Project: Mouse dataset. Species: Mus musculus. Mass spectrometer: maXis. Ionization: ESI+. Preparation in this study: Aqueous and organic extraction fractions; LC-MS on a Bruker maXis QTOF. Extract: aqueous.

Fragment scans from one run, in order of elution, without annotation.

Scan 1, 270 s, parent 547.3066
110.070 [342]
120.080 [999]
129.063 [323]
129.102 [759]
136.077 [284]
155.082 [407]
157.133 [496]
185.128 [349]
201.123 [307]
251.113 [296]

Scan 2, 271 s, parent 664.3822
171.112 [201]
187.071 [165]
199.180 [999]
227.174 [448]
229.093 [145]
260.197 [132]
284.196 [288]
300.154 [388]
413.238 [243]
488.281 [288]

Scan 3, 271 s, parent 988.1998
147.076 [445]
211.143 [426]
246.143 [594]
310.210 [376]
456.280 [999]
457.284 [303]
483.218 [358]
505.238 [327]
551.365 [342]
986.548 [379]

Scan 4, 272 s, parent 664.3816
129.102 [213]
187.070 [225]
199.180 [999]
227.174 [605]
284.196 [303]
300.153 [436]
374.240 [170]
385.243 [186]
413.240 [228]
488.280 [235]

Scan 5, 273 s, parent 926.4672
116.071 [736]
147.078 [999]
213.085 [615]
214.115 [485]
230.114 [684]
271.061 [659]
578.300 [458]
654.353 [837]
753.437 [463]
866.506 [497]

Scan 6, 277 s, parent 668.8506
110.071 [430]
120.081 [323]
129.102 [665]
157.133 [466]
185.127 [999]
188.070 [379]
205.098 [263]
298.209 [563]
302.150 [746]
303.152 [274]

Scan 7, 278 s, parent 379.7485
112.087 [254]
143.082 [211]
147.040 [214]
166.085 [208]
175.038 [307]
185.104 [256]
194.117 [264]
211.145 [213]
253.166 [999]
270.190 [217]

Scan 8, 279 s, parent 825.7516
120.081 [85]
129.102 [167]
131.117 [214]
225.121 [151]
228.131 [113]
242.149 [999]
243.150 [187]
271.063 [98]
341.215 [310]
444.287 [169]

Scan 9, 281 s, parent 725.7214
120.080 [877]
129.102 [999]
201.119 [435]
207.108 [427]
215.136 [430]
637.994 [604]
643.994 [468]
644.669 [415]
708.866 [369]
709.368 [465]

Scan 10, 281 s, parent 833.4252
183.147 [937]
185.127 [975]
211.144 [636]
229.101 [604]
254.149 [643]
271.060 [684]
326.171 [787]
343.192 [640]
457.268 [999]
561.271 [609]

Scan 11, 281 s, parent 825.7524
120.082 [232]
129.103 [204]
131.117 [334]
173.128 [298]
200.140 [180]
214.152 [203]
225.121 [219]
242.149 [999]
271.060 [194]
341.217 [299]

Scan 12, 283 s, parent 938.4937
129.102 [209]
185.129 [254]
226.123 [245]
375.201 [258]
403.198 [214]
474.234 [274]
655.307 [999]
656.312 [355]
686.383 [225]
938.497 [484]

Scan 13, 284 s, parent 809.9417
136.075 [572]
228.135 [525]
340.162 [933]
341.215 [590]
453.237 [489]
482.225 [687]
567.291 [460]
568.269 [473]
581.290 [650]
698.377 [999]

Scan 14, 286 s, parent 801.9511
110.071 [524]
185.165 [588]
203.102 [468]
213.159 [999]
226.117 [388]
271.059 [606]
595.323 [400]
639.336 [855]
639.836 [698]
683.350 [698]

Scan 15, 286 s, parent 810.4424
101.071 [552]
129.103 [731]
136.075 [550]
212.095 [619]
228.133 [749]
229.116 [528]
271.139 [999]
454.264 [826]
581.294 [503]
698.383 [566]

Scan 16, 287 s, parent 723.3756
187.108 [523]
201.122 [343]
226.081 [549]
242.148 [580]
243.109 [405]
243.132 [561]
260.160 [401]
282.180 [999]
300.190 [569]
339.165 [418]

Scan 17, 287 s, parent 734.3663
159.112 [395]
169.097 [201]
173.128 [444]
187.107 [523]
199.179 [332]
201.121 [252]
243.133 [244]
282.180 [999]
300.190 [497]
734.370 [294]

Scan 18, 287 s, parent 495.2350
159.112 [188]
173.128 [999]
199.177 [104]
201.123 [137]
327.116 [116]
371.157 [165]
428.179 [122]
434.134 [138]
435.123 [123]
478.701 [114]

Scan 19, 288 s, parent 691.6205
110.073 [453]
120.081 [477]
129.101 [790]
136.077 [524]
159.112 [491]
177.052 [437]
200.141 [319]
201.123 [999]
242.154 [372]
332.082 [317]

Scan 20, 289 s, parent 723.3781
173.128 [297]
187.108 [489]
226.082 [432]
242.149 [383]
243.109 [302]
243.133 [445]
282.181 [999]
300.191 [592]
357.176 [281]
513.229 [279]

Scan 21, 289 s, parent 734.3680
136.075 [200]
159.112 [221]
173.127 [443]
187.107 [650]
199.180 [334]
201.123 [253]
282.181 [999]
283.183 [254]
300.191 [399]
734.375 [225]

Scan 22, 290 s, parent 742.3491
110.072 [357]
120.079 [480]
136.075 [434]
143.119 [331]
169.133 [350]
173.130 [308]
183.148 [306]
226.119 [450]
227.104 [303]
742.350 [999]

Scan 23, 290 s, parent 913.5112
327.202 [204]
355.197 [349]
426.234 [350]
539.317 [244]
630.325 [999]
631.327 [392]
638.386 [333]
709.423 [196]
729.391 [151]
913.511 [633]

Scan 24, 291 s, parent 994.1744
116.070 [234]
136.074 [328]
226.118 [905]
227.103 [999]
228.132 [521]
244.129 [313]
249.161 [219]
284.195 [274]
606.831 [366]
612.299 [235]

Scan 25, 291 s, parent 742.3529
110.072 [251]
129.101 [559]
136.076 [395]
199.180 [263]
226.120 [387]
243.130 [256]
387.153 [298]
401.214 [431]
528.282 [277]
742.347 [999]

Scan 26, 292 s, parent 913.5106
256.129 [177]
327.201 [297]
355.197 [573]
426.234 [379]
539.317 [260]
630.323 [999]
631.324 [346]
638.385 [286]
709.423 [233]
913.511 [652]

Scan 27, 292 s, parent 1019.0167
129.066 [393]
257.124 [371]
333.174 [395]
384.151 [345]
444.203 [452]
532.274 [490]
792.380 [361]
803.420 [744]
893.438 [476]
1019.016 [999]

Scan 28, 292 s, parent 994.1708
129.099 [222]
136.075 [301]
204.084 [221]
226.118 [999]
227.103 [402]
244.132 [222]
284.196 [199]
325.185 [193]
354.172 [290]
727.359 [194]

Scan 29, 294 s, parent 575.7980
136.079 [300]
155.081 [320]
159.092 [478]
177.056 [548]
185.164 [999]
199.110 [322]
213.157 [353]
323.212 [291]
469.722 [879]
470.224 [700]

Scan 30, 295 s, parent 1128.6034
226.118 [133]
351.204 [320]
354.174 [155]
563.354 [207]
566.258 [353]
567.262 [171]
916.453 [999]
917.451 [510]
918.462 [137]
1128.603 [334]

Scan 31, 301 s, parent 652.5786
110.071 [999]
120.080 [845]
129.101 [642]
136.076 [552]
169.097 [538]
207.095 [586]
284.124 [581]
296.134 [533]
433.194 [618]
476.256 [462]

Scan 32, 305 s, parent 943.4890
199.106 [128]
226.119 [101]
227.100 [271]
259.092 [114]
299.177 [122]
356.147 [78]
374.155 [999]
375.156 [204]
487.240 [137]
781.409 [85]

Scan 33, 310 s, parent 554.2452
110.070 [30]
518.220 [87]
519.221 [47]
520.226 [28]
536.235 [305]
537.238 [88]
538.240 [34]
545.241 [31]
545.742 [36]
554.244 [999]

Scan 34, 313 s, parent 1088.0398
129.102 [366]
169.133 [703]
197.127 [628]
226.118 [413]
296.196 [589]
351.201 [804]
354.175 [370]
385.244 [844]
386.243 [343]
563.353 [999]

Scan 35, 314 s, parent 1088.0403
169.133 [707]
197.127 [862]
226.117 [455]
296.198 [416]
351.203 [968]
354.176 [518]
385.244 [999]
386.246 [369]
563.353 [741]
564.354 [414]

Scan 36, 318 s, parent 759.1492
110.070 [425]
120.079 [655]
129.102 [240]
136.076 [219]
185.164 [999]
187.145 [227]
189.087 [338]
207.097 [309]
213.158 [440]
314.206 [244]

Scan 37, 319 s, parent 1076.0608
115.087 [388]
129.101 [555]
201.123 [381]
226.117 [618]
354.173 [434]
425.213 [429]
427.228 [379]
893.438 [497]
916.492 [446]
1076.046 [999]

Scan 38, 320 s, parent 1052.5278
120.083 [410]
129.102 [554]
169.132 [387]
197.128 [766]
226.117 [368]
260.106 [393]
314.207 [999]
351.200 [645]
354.174 [344]
563.352 [635]

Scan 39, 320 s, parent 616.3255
110.071 [566]
120.081 [563]
136.077 [677]
181.096 [625]
198.122 [535]
226.118 [999]
257.121 [542]
354.176 [976]
501.241 [574]
614.324 [628]

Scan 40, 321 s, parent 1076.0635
129.099 [328]
136.073 [456]
226.118 [999]
240.097 [395]
252.134 [342]
354.182 [679]
560.252 [498]
891.085 [332]
953.457 [379]
1076.062 [407]

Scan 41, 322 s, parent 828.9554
120.081 [999]
129.101 [893]
136.075 [641]
197.129 [845]
199.145 [720]
226.115 [639]
244.128 [877]
260.104 [637]
328.219 [528]
638.793 [582]

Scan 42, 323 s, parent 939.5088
104.053 [248]
129.102 [566]
149.075 [483]
187.142 [269]
215.140 [290]
260.105 [999]
261.109 [394]
300.118 [303]
373.186 [591]
668.911 [423]

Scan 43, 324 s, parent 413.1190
120.081 [109]
162.095 [76]
177.057 [74]
289.071 [95]
339.148 [79]
346.666 [79]
351.918 [74]
370.745 [77]
382.183 [89]
413.117 [999]

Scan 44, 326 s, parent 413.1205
98.033 [103]
183.064 [84]
185.108 [97]
229.105 [86]
288.146 [90]
290.122 [81]
362.696 [82]
394.700 [98]
396.061 [83]
413.119 [999]

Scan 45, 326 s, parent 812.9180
120.079 [334]
129.102 [999]
136.076 [388]
186.088 [285]
209.092 [295]
226.119 [260]
260.106 [317]
331.159 [326]
644.347 [226]
644.854 [279]

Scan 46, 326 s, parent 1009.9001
215.140 [193]
226.118 [533]
227.174 [417]
242.150 [290]
243.136 [218]
260.161 [289]
354.177 [396]
485.269 [999]
486.269 [419]
613.325 [345]

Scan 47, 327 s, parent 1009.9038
120.080 [345]
226.119 [595]
227.174 [602]
243.141 [334]
341.258 [295]
354.176 [623]
356.196 [272]
485.270 [999]
486.275 [399]
613.326 [316]

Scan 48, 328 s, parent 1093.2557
110.069 [659]
129.101 [357]
166.059 [786]
226.116 [512]
237.137 [501]
354.176 [493]
458.305 [415]
568.271 [432]
584.273 [365]
1093.255 [999]

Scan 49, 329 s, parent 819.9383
110.072 [274]
129.101 [548]
159.091 [364]
166.061 [493]
220.106 [310]
237.135 [999]
329.180 [216]
350.218 [387]
458.304 [307]
571.394 [300]

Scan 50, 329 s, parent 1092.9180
129.102 [214]
166.062 [234]
197.124 [226]
226.118 [577]
227.120 [327]
237.133 [339]
354.174 [999]
373.190 [272]
598.296 [215]
1092.916 [730]

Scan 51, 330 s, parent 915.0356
110.071 [455]
129.102 [746]
169.132 [488]
185.163 [466]
198.123 [508]
213.158 [624]
226.117 [823]
354.175 [795]
752.413 [999]
752.909 [546]

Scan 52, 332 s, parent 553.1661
105.033 [189]
129.102 [229]
136.079 [155]
159.089 [122]
181.046 [687]
184.073 [225]
289.068 [644]
395.109 [125]
536.232 [211]
553.166 [999]

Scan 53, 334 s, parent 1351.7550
226.119 [224]
243.141 [156]
340.161 [113]
354.179 [178]
471.253 [999]
472.267 [205]
570.333 [120]
1051.537 [173]
1052.538 [135]
1053.551 [124]

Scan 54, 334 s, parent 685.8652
110.070 [460]
120.080 [999]
129.102 [819]
136.076 [452]
159.076 [583]
199.179 [945]
226.116 [434]
227.100 [418]
240.133 [454]
310.138 [465]

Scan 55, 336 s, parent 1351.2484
204.084 [347]
227.122 [246]
354.193 [302]
407.203 [241]
471.252 [999]
482.221 [288]
812.770 [276]
1051.530 [290]
1088.613 [281]
1351.241 [430]

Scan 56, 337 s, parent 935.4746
129.102 [130]
199.107 [173]
226.118 [84]
227.102 [248]
259.092 [125]
342.186 [86]
374.155 [999]
375.159 [278]
487.243 [107]
893.424 [81]

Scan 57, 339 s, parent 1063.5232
129.101 [350]
147.070 [231]
226.119 [261]
271.203 [334]
337.147 [228]
339.193 [313]
354.179 [579]
413.302 [515]
431.314 [999]
432.318 [260]

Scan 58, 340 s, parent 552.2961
104.107 [191]
159.089 [109]
184.072 [999]
253.198 [109]
279.036 [136]
337.124 [109]
380.729 [114]
424.185 [111]
536.225 [161]
552.290 [236]

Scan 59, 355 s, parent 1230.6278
354.180 [318]
355.195 [596]
426.238 [446]
709.423 [703]
710.425 [340]
895.507 [448]
896.511 [348]
947.440 [599]
948.444 [385]
1230.625 [999]

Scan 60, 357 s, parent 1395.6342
109.026 [712]
127.042 [332]
169.050 [879]
229.069 [862]
289.091 [995]
421.347 [348]
439.356 [999]
440.361 [522]
457.364 [440]
554.242 [342]

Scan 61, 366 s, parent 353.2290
105.068 [202]
131.092 [143]
133.102 [195]
140.084 [111]
147.040 [145]
185.128 [165]
217.136 [160]
287.111 [147]
351.215 [297]
353.229 [999]

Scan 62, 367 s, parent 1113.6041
327.201 [346]
355.196 [598]
539.315 [345]
612.317 [408]
638.380 [461]
709.421 [804]
830.419 [844]
831.424 [430]
896.499 [351]
1113.605 [999]

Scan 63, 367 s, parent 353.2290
105.068 [130]
147.040 [112]
159.114 [121]
183.123 [104]
235.172 [93]
241.148 [141]
273.111 [97]
294.245 [112]
351.202 [122]
353.227 [999]

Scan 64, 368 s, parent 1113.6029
327.193 [304]
355.197 [576]
426.234 [615]
539.312 [579]
638.382 [439]
709.414 [344]
710.417 [320]
830.423 [900]
831.412 [295]
1113.596 [999]

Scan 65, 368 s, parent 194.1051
108.018 [186]
135.001 [176]
142.013 [236]
151.008 [244]
152.056 [225]
154.017 [325]
159.021 [215]
172.029 [496]
175.003 [172]
181.034 [999]

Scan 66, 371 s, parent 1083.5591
120.080 [208]
186.077 [210]
211.105 [200]
226.119 [305]
344.149 [214]
421.347 [253]
439.357 [263]
908.974 [303]
909.456 [275]
1083.552 [999]

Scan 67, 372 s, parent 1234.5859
159.095 [265]
169.046 [999]
225.101 [273]
229.071 [284]
337.254 [374]
345.186 [252]
381.733 [297]
421.351 [361]
439.351 [337]
479.250 [239]

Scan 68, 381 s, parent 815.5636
271.169 [198]
335.236 [262]
353.247 [999]
354.251 [303]
355.262 [865]
356.265 [156]
371.257 [537]
373.273 [718]
374.275 [143]
389.268 [400]

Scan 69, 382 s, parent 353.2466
143.083 [746]
145.101 [670]
185.131 [709]
199.146 [702]
209.132 [784]
227.142 [651]
235.147 [819]
245.153 [999]
271.169 [838]
297.184 [794]

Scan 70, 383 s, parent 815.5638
335.236 [266]
353.247 [999]
354.248 [310]
355.260 [791]
356.267 [258]
371.257 [556]
372.262 [168]
373.272 [727]
389.267 [562]
407.277 [153]

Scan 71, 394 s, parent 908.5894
339.268 [66]
464.283 [999]
465.286 [405]
466.282 [122]
482.294 [216]
483.293 [95]
500.303 [120]
501.308 [66]
538.249 [78]
539.256 [61]

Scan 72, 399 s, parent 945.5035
141.021 [202]
421.345 [682]
437.343 [261]
439.354 [756]
440.358 [285]
455.353 [266]
457.369 [821]
538.246 [999]
539.254 [388]
556.260 [255]

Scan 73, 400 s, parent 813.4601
135.119 [445]
141.018 [374]
219.173 [340]
353.243 [999]
371.259 [439]
407.274 [337]
421.344 [381]
439.359 [650]
440.359 [416]
457.362 [639]

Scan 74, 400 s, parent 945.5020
191.176 [220]
211.147 [228]
421.343 [386]
439.354 [466]
440.354 [242]
455.350 [250]
457.365 [244]
538.250 [999]
539.258 [474]
556.254 [263]

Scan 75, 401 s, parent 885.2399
120.083 [104]
129.100 [267]
136.076 [253]
138.063 [104]
177.054 [162]
199.107 [117]
343.077 [191]
464.279 [167]
607.795 [131]
885.237 [999]

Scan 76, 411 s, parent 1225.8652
355.264 [588]
356.266 [117]
373.275 [999]
374.277 [226]
391.284 [64]
799.571 [56]
817.582 [234]
818.585 [100]

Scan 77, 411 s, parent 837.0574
355.263 [216]
356.267 [57]
373.274 [143]
374.277 [40]
431.279 [999]
432.281 [162]

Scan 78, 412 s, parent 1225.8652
355.264 [575]
356.267 [133]
373.274 [999]
374.277 [229]
391.283 [62]
799.570 [65]
817.581 [199]
818.582 [108]

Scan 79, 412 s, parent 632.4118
245.152 [57]
355.263 [999]
356.266 [290]
373.273 [164]
429.230 [84]
447.242 [412]
448.244 [105]
465.251 [354]
466.255 [83]
483.262 [61]

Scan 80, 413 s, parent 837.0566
355.263 [188]
356.266 [47]
373.273 [131]
431.278 [999]
432.280 [137]

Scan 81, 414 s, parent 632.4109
355.263 [999]
356.265 [267]
373.273 [135]
374.275 [50]
429.232 [99]
447.241 [382]
448.244 [106]
465.251 [339]
466.253 [101]
483.263 [54]

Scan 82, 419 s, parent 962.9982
129.055 [340]
147.066 [264]
187.141 [249]
217.198 [482]
423.360 [702]
491.235 [266]
491.746 [386]
500.749 [357]
507.134 [999]
541.109 [239]

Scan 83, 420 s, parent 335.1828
179.093 [116]
187.106 [116]
192.085 [97]
195.079 [93]
240.141 [106]
247.041 [97]
253.138 [206]
271.100 [120]
333.201 [201]
335.179 [999]

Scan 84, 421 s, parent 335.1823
105.066 [123]
131.086 [179]
162.059 [114]
176.148 [109]
182.093 [106]
216.109 [109]
254.168 [106]
254.206 [147]
285.065 [122]
335.182 [999]

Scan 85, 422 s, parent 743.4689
333.205 [147]
335.182 [999]
336.185 [168]
355.260 [79]

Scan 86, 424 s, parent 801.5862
185.083 [47]
213.163 [60]
245.149 [69]
337.254 [95]
355.263 [999]
356.264 [320]
357.272 [110]
373.273 [420]
374.278 [121]

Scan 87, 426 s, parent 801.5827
161.133 [114]
355.262 [999]
356.264 [229]
357.276 [429]
358.281 [119]
373.273 [451]
374.273 [177]
423.361 [119]
424.366 [165]
442.377 [138]

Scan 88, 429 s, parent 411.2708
202.101 [39]
233.910 [39]
255.225 [38]
285.079 [44]
327.114 [37]
337.235 [40]
355.269 [84]
356.264 [41]
409.256 [129]
411.271 [999]

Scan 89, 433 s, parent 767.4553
141.017 [475]
175.146 [247]
201.162 [239]
203.180 [309]
221.189 [319]
255.208 [286]
355.262 [234]
423.360 [999]
424.367 [369]
441.370 [670]

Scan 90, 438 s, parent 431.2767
121.101 [152]
123.118 [111]
124.038 [110]
145.100 [112]
178.948 [104]
199.145 [165]
307.236 [145]
355.263 [104]
429.254 [150]
431.273 [999]

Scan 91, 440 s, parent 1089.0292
127.037 [404]
129.054 [335]
145.049 [374]
177.160 [272]
405.345 [509]
423.363 [876]
424.365 [269]
507.133 [999]
963.448 [324]
981.488 [248]

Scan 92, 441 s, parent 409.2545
134.107 [108]
147.115 [185]
192.960 [112]
224.128 [105]
269.140 [141]
276.010 [108]
309.164 [105]
353.193 [108]
407.218 [152]
409.254 [999]

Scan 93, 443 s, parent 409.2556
107.083 [89]
160.865 [75]
178.129 [75]
269.139 [90]
309.258 [107]
337.248 [76]
341.227 [95]
355.256 [159]
391.192 [81]
409.254 [999]

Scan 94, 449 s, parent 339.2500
111.083 [109]
122.104 [124]
161.052 [111]
162.059 [109]
181.074 [105]
200.092 [108]
208.098 [109]
320.193 [109]
322.166 [105]
339.250 [999]

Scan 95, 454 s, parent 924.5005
127.037 [164]
141.018 [114]
145.049 [173]
203.179 [144]
217.193 [101]
405.350 [254]
406.354 [117]
423.361 [999]
424.364 [336]
425.367 [138]

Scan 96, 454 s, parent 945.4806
129.102 [293]
136.073 [204]
137.074 [173]
159.090 [200]
227.109 [217]
244.123 [160]
261.155 [169]
329.126 [177]
844.929 [177]
945.481 [999]

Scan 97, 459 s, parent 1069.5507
129.100 [171]
138.054 [251]
141.018 [184]
145.050 [223]
177.163 [214]
257.225 [176]
405.351 [381]
423.361 [999]
424.359 [465]
567.402 [223]

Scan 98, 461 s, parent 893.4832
129.100 [395]
145.050 [258]
203.179 [231]
217.197 [192]
271.241 [161]
355.262 [203]
365.313 [179]
423.360 [999]
563.601 [161]
573.362 [205]

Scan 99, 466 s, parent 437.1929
184.071 [48]
223.100 [84]
241.111 [69]
259.115 [112]
289.052 [46]
303.117 [56]
353.205 [159]
371.211 [154]
389.223 [52]
437.192 [999]

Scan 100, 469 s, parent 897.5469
120.079 [47]
203.180 [73]
357.282 [146]
415.282 [46]
437.193 [999]
438.196 [338]
439.197 [87]
712.333 [46]
764.387 [54]
824.471 [47]
